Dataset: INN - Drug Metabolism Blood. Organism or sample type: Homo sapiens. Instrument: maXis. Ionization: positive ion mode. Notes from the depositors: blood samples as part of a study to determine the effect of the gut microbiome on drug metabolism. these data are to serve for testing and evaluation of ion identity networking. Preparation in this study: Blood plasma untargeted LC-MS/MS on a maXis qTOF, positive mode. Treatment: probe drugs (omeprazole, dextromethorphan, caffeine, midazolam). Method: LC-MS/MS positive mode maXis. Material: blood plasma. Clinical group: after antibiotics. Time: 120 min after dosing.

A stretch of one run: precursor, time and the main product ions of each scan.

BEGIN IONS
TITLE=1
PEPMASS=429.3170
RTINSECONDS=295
84.046 9
107.014 10
125.123 9
141.954 8
184.978 10
193.024 10
245.147 12
246.230 8
249.976 6
265.180 7
265.250 7
294.091 12
389.348 9
403.352 6
405.267 11
406.024 10
409.031 8
409.269 6
429.318 100
END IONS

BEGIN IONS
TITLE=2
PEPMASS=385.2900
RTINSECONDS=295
121.101 54
229.158 24
235.246 29
269.156 24
308.959 55
317.819 37
324.328 46
345.225 21
365.318 41
383.331 100
END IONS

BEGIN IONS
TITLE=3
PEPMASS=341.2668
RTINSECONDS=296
230.200 9
258.881 5
265.071 7
282.892 5
311.167 5
316.075 9
322.281 7
339.274 9
339.707 5
341.268 100
END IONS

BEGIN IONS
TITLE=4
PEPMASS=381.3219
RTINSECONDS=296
80.948 82
127.035 98
133.064 100
150.103 49
227.181 76
245.189 71
254.825 44
314.864 38
323.045 80
335.306 76
352.136 67
363.295 56
363.362 64
379.280 62
END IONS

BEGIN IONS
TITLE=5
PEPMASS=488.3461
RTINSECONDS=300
118.079 36
171.013 49
185.128 36
205.162 33
206.896 33
211.164 44
223.189 37
225.169 70
240.176 56
243.728 44
259.240 46
267.158 37
278.259 53
299.134 36
319.216 53
319.261 36
341.246 49
347.264 44
377.258 71
403.355 39
449.365 56
455.355 89
463.206 43
465.245 64
471.346 61
472.334 39
485.322 100
486.334 60
END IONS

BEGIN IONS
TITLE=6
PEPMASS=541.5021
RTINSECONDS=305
173.015 5
211.218 6
226.947 4
283.269 5
304.238 4
317.190 11
321.170 4
323.835 4
330.096 5
331.295 4
403.767 5
413.913 4
441.377 5
443.318 4
473.279 4
479.345 6
481.199 5
509.302 4
521.310 4
522.395 5
523.267 5
524.405 4
538.326 5
538.525 3
538.603 7
539.294 4
539.408 3
541.500 100
END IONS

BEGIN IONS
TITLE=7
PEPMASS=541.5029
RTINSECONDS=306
131.087 7
167.072 9
190.063 8
209.052 5
215.257 4
237.097 5
275.077 5
280.232 7
288.963 6
301.249 6
306.762 6
313.298 7
360.293 5
370.262 6
389.179 6
397.098 6
412.990 6
463.294 7
471.239 12
471.426 8
481.311 7
485.097 5
485.262 6
498.600 5
505.289 9
525.342 6
539.375 7
541.507 100
END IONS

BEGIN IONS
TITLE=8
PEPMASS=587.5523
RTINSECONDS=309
198.860 7
203.129 7
242.101 6
269.235 6
271.202 5
273.123 7
273.183 9
293.178 5
353.238 8
378.832 5
405.289 7
409.403 5
455.308 5
459.775 5
509.276 5
521.146 7
528.215 5
529.278 8
531.316 6
540.301 5
549.290 6
567.366 8
567.521 6
571.436 9
573.315 5
585.403 7
585.442 21
587.552 100
END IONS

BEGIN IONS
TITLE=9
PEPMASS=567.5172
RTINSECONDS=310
149.132 6
219.214 4
231.093 4
237.183 4
241.075 4
249.197 6
259.136 4
282.280 8
283.281 5
299.300 4
301.168 4
305.128 4
310.308 6
315.234 9
327.335 9
351.230 5
373.208 6
423.338 5
438.358 5
499.163 4
529.437 8
548.475 5
549.507 15
561.107 6
564.436 5
565.553 7
565.600 5
567.519 100
END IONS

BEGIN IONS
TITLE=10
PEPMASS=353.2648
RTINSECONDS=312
75.032 14
97.012 6
111.117 7
129.072 14
131.088 17
145.106 13
147.077 6
199.027 6
205.016 7
207.211 8
208.225 8
226.946 5
239.218 6
245.051 5
252.274 7
275.247 7
293.731 5
295.285 12
296.281 8
303.293 6
313.290 39
314.295 15
329.169 7
331.304 100
331.669 9
332.305 23
339.218 6
349.316 6
END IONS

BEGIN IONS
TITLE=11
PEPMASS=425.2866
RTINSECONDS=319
80.947 7
82.945 9
177.127 12
180.105 9
209.081 14
226.959 7
244.150 12
251.102 16
264.997 17
269.167 10
280.201 7
287.212 16
294.248 7
315.117 10
336.993 7
349.708 13
352.110 11
364.342 9
365.945 9
377.333 17
381.336 7
405.067 13
405.327 8
405.371 11
407.343 7
423.232 19
423.390 7
425.291 100
END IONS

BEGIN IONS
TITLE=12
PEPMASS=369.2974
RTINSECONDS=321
140.148 8
174.137 4
187.147 6
190.040 6
207.990 5
208.966 7
223.133 8
229.062 8
293.853 4
325.328 6
325.364 5
344.199 10
367.211 6
367.260 5
369.298 100
END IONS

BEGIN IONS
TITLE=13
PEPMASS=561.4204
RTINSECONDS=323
215.171 6
225.012 5
282.279 7
283.199 6
287.171 6
290.188 4
297.112 4
299.310 9
310.315 6
327.336 10
328.248 5
337.236 4
339.163 4
454.285 4
469.330 5
471.311 5
490.331 5
506.296 5
507.285 6
521.998 6
539.209 4
543.398 6
544.315 5
547.558 4
559.335 7
559.396 36
559.517 19
561.413 100
END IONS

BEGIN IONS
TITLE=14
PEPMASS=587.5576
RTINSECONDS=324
115.085 68
149.132 72
183.140 68
203.134 77
225.186 79
229.193 66
245.231 70
260.964 83
293.221 100
299.145 70
329.156 72
335.209 77
339.249 85
354.162 77
360.297 85
426.031 79
444.726 68
505.273 83
505.309 91
528.241 72
533.318 87
537.427 91
549.172 81
555.431 96
566.386 72
571.435 98
585.254 96
585.320 74
END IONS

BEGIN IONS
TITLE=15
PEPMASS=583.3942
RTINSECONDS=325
80.949 20
157.986 18
163.109 18
181.183 18
257.127 20
275.165 20
303.832 18
336.195 18
347.286 17
353.289 27
359.225 23
383.222 27
400.138 31
420.810 18
456.285 19
457.765 22
475.826 17
493.346 21
498.287 24
534.286 17
544.466 19
545.273 27
548.330 18
565.381 75
566.387 61
567.402 18
568.231 16
583.390 100
END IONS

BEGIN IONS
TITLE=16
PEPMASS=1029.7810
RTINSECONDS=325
101.059 9
331.131 10
364.202 9
443.098 6
463.213 6
489.354 11
491.366 50
492.374 18
493.373 8
510.725 7
547.381 8
559.139 8
559.404 16
560.298 7
561.407 100
562.417 49
563.427 12
565.373 6
583.335 8
583.399 34
584.400 10
592.349 6
731.462 6
776.500 6
876.978 7
891.188 7
969.463 8
1025.714 6
END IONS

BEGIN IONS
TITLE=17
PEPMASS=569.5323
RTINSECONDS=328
129.058 3
158.087 3
279.205 3
283.288 2
299.090 2
301.309 2
302.308 3
310.321 4
328.338 4
479.107 3
503.310 3
507.344 2
515.318 3
517.462 4
528.397 3
532.299 4
533.319 4
534.482 3
536.350 2
537.370 3
551.518 6
552.175 2
553.492 3
566.567 7
567.321 3
567.396 17
567.474 3
569.530 100
END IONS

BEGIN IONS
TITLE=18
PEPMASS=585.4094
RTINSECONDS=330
339.248 3
361.233 100
362.235 26
363.236 5
583.393 4
585.410 71
END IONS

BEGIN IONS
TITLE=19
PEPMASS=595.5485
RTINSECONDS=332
111.117 10
121.101 10
135.118 9
137.133 10
159.118 12
163.148 9
164.122 11
169.054 10
185.009 22
185.116 18
200.012 11
325.214 9
335.314 10
371.329 11
391.201 19
392.213 11
393.192 14
447.347 13
541.354 13
557.349 17
557.467 14
574.469 10
575.462 17
577.357 10
577.537 26
593.371 12
593.488 14
595.557 100
END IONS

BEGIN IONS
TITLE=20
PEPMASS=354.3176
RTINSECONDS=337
99.062 23
101.040 27
107.052 13
111.063 12
117.076 38
118.079 11
128.097 10
131.087 13
146.100 11
147.083 15
149.100 10
161.102 11
173.095 10
187.153 10
230.141 11
242.843 11
246.243 10
261.225 11
294.270 11
295.279 11
313.293 50
314.310 20
331.020 17
331.301 100
332.302 27
338.348 11
349.309 30
354.323 36
END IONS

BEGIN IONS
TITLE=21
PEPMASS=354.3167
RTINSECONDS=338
75.028 5
77.006 4
111.052 4
113.084 4
121.066 6
125.074 5
127.094 3
129.055 4
129.073 5
131.084 9
135.086 6
141.109 5
145.104 5
147.081 13
158.968 5
177.133 3
269.863 3
295.030 4
295.282 3
309.127 3
313.290 29
315.291 4
331.305 100
332.304 8
333.307 6
334.312 4
345.195 4
349.325 3
END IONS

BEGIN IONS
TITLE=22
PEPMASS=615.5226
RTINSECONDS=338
123.115 12
133.102 17
140.113 13
151.149 11
155.143 14
177.166 12
179.175 12
205.145 12
207.093 13
211.906 11
232.215 15
247.102 11
253.250 25
256.082 13
279.232 12
281.247 68
296.236 16
299.263 100
300.267 15
301.255 15
337.237 16
459.301 12
540.441 12
595.427 13
612.415 26
612.454 13
613.326 13
613.443 65
END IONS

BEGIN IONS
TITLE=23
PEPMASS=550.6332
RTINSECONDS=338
151.151 7
156.979 7
167.106 8
182.125 11
184.888 6
193.046 6
207.209 6
224.173 6
235.217 6
251.206 8
277.208 6
337.174 8
341.071 6
373.302 6
393.286 6
423.179 7
450.222 5
471.376 6
493.315 10
503.292 7
503.445 6
503.900 7
529.450 6
531.366 6
531.443 9
547.382 7
548.448 8
550.633 100
END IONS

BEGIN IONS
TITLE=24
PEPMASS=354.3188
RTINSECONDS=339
77.006 19
97.105 8
99.062 22
100.067 6
107.052 15
113.082 14
117.069 9
118.073 11
121.068 8
126.137 9
129.077 11
131.087 8
147.083 9
175.114 8
211.201 8
244.097 9
245.223 6
267.252 7
285.242 7
293.173 7
293.263 15
295.283 12
307.190 7
313.293 53
314.295 14
331.303 100
332.306 21
354.318 26
END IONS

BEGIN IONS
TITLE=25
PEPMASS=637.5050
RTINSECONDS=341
141.072 6
157.086 8
220.043 7
284.263 7
294.243 7
300.251 8
310.140 10
326.139 10
333.206 7
335.227 6
339.800 6
341.193 8
354.146 6
357.149 7
423.116 7
452.847 7
517.326 6
551.020 6
581.196 6
591.372 7
599.228 7
601.444 6
621.432 8
634.464 11
635.334 10
635.416 18
635.477 32
637.500 100
END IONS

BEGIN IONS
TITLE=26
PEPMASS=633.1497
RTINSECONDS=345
109.099 1
135.119 2
223.064 2
224.072 2
225.063 3
277.145 1
299.085 3
300.066 1
301.063 1
302.996 1
355.067 1
356.064 5
357.064 6
358.067 1
371.106 3
372.105 3
373.100 5
374.088 1
431.084 2
448.124 4
451.168 1
577.402 1
621.003 1
622.444 1
627.183 1
630.238 2
631.435 2
633.150 100
END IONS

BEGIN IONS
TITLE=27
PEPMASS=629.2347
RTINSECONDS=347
97.053 3
223.064 6
266.995 6
281.253 3
285.011 5
297.081 11
299.064 3
301.365 3
331.103 100
332.101 11
333.110 6
343.102 36
344.100 5
355.067 18
356.067 6
363.196 3
371.106 28
372.105 7
374.101 8
392.207 3
393.189 4
445.117 10
615.420 4
627.428 4
629.236 45
END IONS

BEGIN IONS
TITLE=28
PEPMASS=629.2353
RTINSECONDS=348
299.149 3
309.110 3
314.162 3
331.103 100
332.106 18
343.104 45
344.104 8
345.119 3
347.218 4
371.097 4
629.235 58
END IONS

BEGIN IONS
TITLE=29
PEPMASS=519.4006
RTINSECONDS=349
97.063 5
137.137 5
165.159 5
207.146 6
209.188 5
234.194 6
237.142 6
239.162 99
240.165 20
257.174 8
271.985 5
303.226 45
304.225 9
329.287 5
344.348 5
353.261 6
385.301 6
391.355 10
457.435 6
467.386 10
469.404 5
485.393 11
503.412 6
516.397 6
517.273 6
517.341 8
517.386 21
519.406 100
END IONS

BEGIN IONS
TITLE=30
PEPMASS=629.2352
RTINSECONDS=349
123.081 7
197.082 9
281.055 11
284.044 7
288.091 8
329.926 8
331.101 85
332.109 34
343.100 100
345.114 7
355.062 26
359.017 9
371.097 24
371.134 13
373.094 21
373.180 8
429.079 7
430.825 8
446.133 18
486.304 16
543.087 9
550.354 7
566.500 14
602.166 10
618.328 9
627.524 8
627.648 10
629.234 65
END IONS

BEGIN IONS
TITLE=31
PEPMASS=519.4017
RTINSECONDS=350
147.115 4
157.121 4
177.161 3
195.101 4
200.015 4
223.171 5
235.211 3
239.161 100
265.216 4
290.219 4
303.232 21
311.210 3
315.269 3
323.231 4
339.305 4
363.159 3
377.311 4
391.358 6
433.261 4
457.412 3
503.414 3
505.423 3
507.445 4
512.938 4
516.405 4
517.330 4
517.438 9
519.403 84
END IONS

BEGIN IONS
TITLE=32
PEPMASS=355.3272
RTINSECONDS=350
76.025 9
80.949 8
89.043 9
95.018 9
99.061 9
100.065 10
113.076 10
113.137 13
117.073 14
143.088 7
145.106 8
147.085 15
149.097 11
157.099 9
162.101 9
167.128 9
168.863 8
182.999 8
233.194 9
313.289 20
314.297 22
331.304 100
332.303 48
347.318 12
349.309 14
350.312 15
353.132 9
353.208 9
END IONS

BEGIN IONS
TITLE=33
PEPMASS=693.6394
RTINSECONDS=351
127.073 48
312.245 36
339.223 35
343.972 49
366.051 30
390.200 31
404.202 42
410.253 34
441.323 31
468.971 31
477.272 43
489.216 40
496.841 45
625.169 36
628.727 30
636.444 56
645.426 48
652.227 65
655.414 62
658.432 32
661.447 36
675.594 87
676.608 100
677.628 37
677.965 32
678.564 48
690.502 32
691.466 46
END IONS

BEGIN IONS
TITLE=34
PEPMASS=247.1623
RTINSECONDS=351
80.949 5
107.061 5
124.088 100
125.090 30
148.083 5
165.113 6
169.112 8
187.005 7
201.061 9
203.139 13
205.129 9
206.147 9
212.137 4
213.141 7
221.147 15
232.085 6
235.093 3
245.097 7
END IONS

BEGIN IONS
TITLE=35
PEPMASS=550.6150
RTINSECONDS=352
97.099 33
106.075 30
143.105 29
151.146 27
157.120 25
177.162 32
222.990 24
265.846 25
269.199 24
279.003 25
281.235 25
282.101 27
295.880 28
307.148 34
405.385 35
415.332 32
447.193 42
484.968 24
495.423 24
497.454 25
499.455 25
506.140 27
530.436 40
531.446 59
532.420 35
547.433 45
548.260 27
548.430 100
END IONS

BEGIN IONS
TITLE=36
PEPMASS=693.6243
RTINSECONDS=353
153.007 44
184.884 45
185.115 35
189.085 38
206.877 45
257.969 40
285.146 38
339.864 38
408.188 40
412.188 38
416.103 38
438.206 42
439.308 49
504.669 39
521.309 41
594.092 56
603.306 49
618.446 44
621.992 49
646.425 51
662.421 64
675.618 81
676.601 100
677.593 42
678.621 55
690.129 38
690.352 38
691.339 36
END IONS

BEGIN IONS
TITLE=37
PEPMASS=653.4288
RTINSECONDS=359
137.096 14
151.109 11
172.989 10
199.024 10
211.172 9
226.949 10
237.184 10
258.821 9
283.116 11
299.248 20
301.134 10
354.207 10
371.161 11
373.167 12
373.190 20
375.180 12
377.202 9
391.202 100
392.218 15
393.193 19
409.213 13
415.404 10
493.316 10
590.950 12
615.360 10
615.663 11
651.406 28
653.421 84
END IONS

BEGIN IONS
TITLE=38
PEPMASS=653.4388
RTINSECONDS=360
133.100 12
174.986 10
187.004 12
199.023 12
207.789 12
245.232 12
264.033 10
271.061 10
279.225 19
281.249 23
285.004 11
299.260 9
318.920 10
358.157 9
371.184 9
373.195 16
374.186 13
389.203 11
391.198 100
393.191 27
394.190 21
395.166 9
520.747 9
579.510 11
631.407 11
650.213 9
651.392 10
651.760 12
END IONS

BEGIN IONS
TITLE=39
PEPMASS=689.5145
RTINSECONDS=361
244.937 19
247.166 14
259.133 14
287.954 15
298.870 33
367.072 19
370.888 17
371.160 14
374.162 18
384.968 13
391.202 35
439.314 21
505.033 13
521.403 15
522.419 16
533.419 26
547.261 19
621.303 13
644.382 17
646.440 39
647.423 20
657.449 15
675.602 33
675.658 15
676.599 33
686.316 18
687.446 34
689.523 100
END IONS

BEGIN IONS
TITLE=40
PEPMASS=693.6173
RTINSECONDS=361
226.237 9
247.996 4
284.091 4
286.820 4
302.894 4
306.818 5
344.122 6
355.897 4
384.192 4
393.194 4
412.191 8
428.191 6
457.803 5
512.930 6
519.258 5
523.630 5
594.315 4
626.248 4
641.546 4
646.422 14
647.426 6
657.357 4
663.441 5
675.612 14
676.605 9
690.523 5
691.447 5
693.615 100
END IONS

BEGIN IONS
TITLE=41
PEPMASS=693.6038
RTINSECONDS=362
80.948 24
140.076 18
220.866 21
222.880 18
223.090 16
275.804 19
308.237 25
391.310 23
393.782 18
429.782 23
439.315 34
455.738 17
460.757 17
467.230 18
525.388 18
590.893 19
601.459 18
601.858 18
609.053 19
617.994 19
636.404 22
638.478 19
645.442 21
646.430 20
655.421 19
675.603 100
676.609 69
677.604 34
END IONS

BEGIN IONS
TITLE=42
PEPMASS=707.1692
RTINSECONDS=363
97.104 4
205.082 4
218.848 4
223.055 7
236.155 5
265.103 4
297.080 4
301.061 9
302.061 4
357.056 6
358.065 7
371.765 5
408.821 4
410.692 4
423.233 4
425.291 4
431.095 6
432.078 4
445.113 5
447.112 4
462.864 4
541.222 4
641.187 4
650.367 4
668.182 5
687.585 6
705.504 4
707.167 100
END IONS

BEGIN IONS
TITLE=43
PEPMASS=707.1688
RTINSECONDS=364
223.059 2
225.058 2
285.007 1
287.004 1
297.076 2
301.056 1
315.181 1
337.132 1
355.062 2
356.069 3
357.076 5
359.018 2
365.230 1
371.106 2
372.092 2
373.101 4
374.100 2
375.097 1
393.334 1
413.718 1
430.086 2
431.092 1
447.117 2
647.422 2
664.976 1
665.235 1
699.008 1
707.168 100
END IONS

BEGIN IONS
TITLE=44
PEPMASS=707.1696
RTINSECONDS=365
151.041 1
223.062 2
224.059 1
225.062 1
227.040 1
252.910 1
268.995 1
281.052 1
299.072 1
301.056 1
355.073 3
356.073 2
357.062 1
360.018 1
371.102 2
372.103 2
373.102 2
374.099 1
429.088 1
432.085 1
445.134 1
446.128 1
447.115 2
448.116 1
505.095 1
592.028 1
704.459 1
707.169 100
END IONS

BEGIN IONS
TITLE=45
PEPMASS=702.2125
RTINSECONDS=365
207.031 17
223.063 48
224.066 12
225.041 19
225.064 14
266.995 19
281.053 14
285.009 19
286.005 17
287.008 10
297.083 41
299.064 33
341.022 10
355.070 100
356.069 46
357.068 34
359.027 16
360.026 10
371.103 85
372.107 35
373.100 36
429.090 44
430.086 19
432.089 13
445.126 40
446.118 30
447.116 19
663.468 12
END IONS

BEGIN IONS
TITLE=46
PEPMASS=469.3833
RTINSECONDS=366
107.968 9
162.996 7
215.789 7
227.139 7
254.825 7
284.749 5
348.971 5
357.132 6
367.002 5
413.700 8
421.778 9
425.107 8
430.999 6
431.397 7
469.387 100
END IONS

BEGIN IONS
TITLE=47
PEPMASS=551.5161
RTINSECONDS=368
107.963 48
136.047 52
147.109 52
158.988 83
211.063 52
219.212 78
251.116 59
273.807 52
281.292 52
282.273 100
283.277 76
285.288 89
288.919 80
295.268 68
312.302 74
313.290 56
313.852 56
338.133 61
338.176 72
342.862 70
372.809 57
411.233 54
454.437 56
463.376 57
467.156 50
515.452 52
533.466 65
549.410 63
END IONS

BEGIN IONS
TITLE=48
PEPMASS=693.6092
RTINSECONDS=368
114.965 6
166.123 4
174.022 5
229.892 4
253.189 5
311.296 5
329.906 4
337.902 6
357.147 5
360.332 4
420.737 4
435.215 7
440.324 4
525.902 5
526.677 4
527.799 4
557.258 5
597.679 6
614.419 4
621.421 6
644.259 5
657.249 4
675.614 15
676.603 6
678.584 4
690.514 4
691.056 6
693.617 100
END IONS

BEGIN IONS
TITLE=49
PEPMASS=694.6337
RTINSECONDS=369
98.920 35
137.012 27
191.904 22
196.867 28
280.239 28
283.848 25
301.130 32
334.279 27
339.995 23
354.006 22
375.241 22
381.257 27
439.319 27
474.734 23
511.233 24
523.072 33
543.158 24
559.506 39
561.718 34
575.353 48
622.027 22
646.419 26
648.809 24
663.450 22
668.430 33
675.606 58
676.608 100
677.594 75
END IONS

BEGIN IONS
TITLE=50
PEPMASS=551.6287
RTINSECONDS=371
80.946 6
83.020 6
140.908 7
157.026 7
162.908 7
188.036 8
190.974 5
208.911 5
223.094 6
260.810 6
281.288 6
282.278 10
284.976 6
298.353 7
302.812 7
313.279 4
371.160 4
426.206 5
438.776 5
444.738 4
516.440 5
517.454 5
533.506 4
536.520 5
547.808 5
548.320 4
548.618 8
551.629 100
END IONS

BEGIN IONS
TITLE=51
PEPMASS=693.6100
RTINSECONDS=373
190.902 5
217.161 5
240.098 5
256.825 3
292.239 3
324.107 4
335.078 3
386.702 4
392.934 3
393.200 4
420.711 3
439.314 5
441.328 4
476.872 4
492.971 4
527.220 3
555.001 4
559.523 7
631.734 3
633.520 4
661.417 3
669.692 3
675.599 17
675.693 3
676.591 9
677.607 6
691.509 3
693.618 100
END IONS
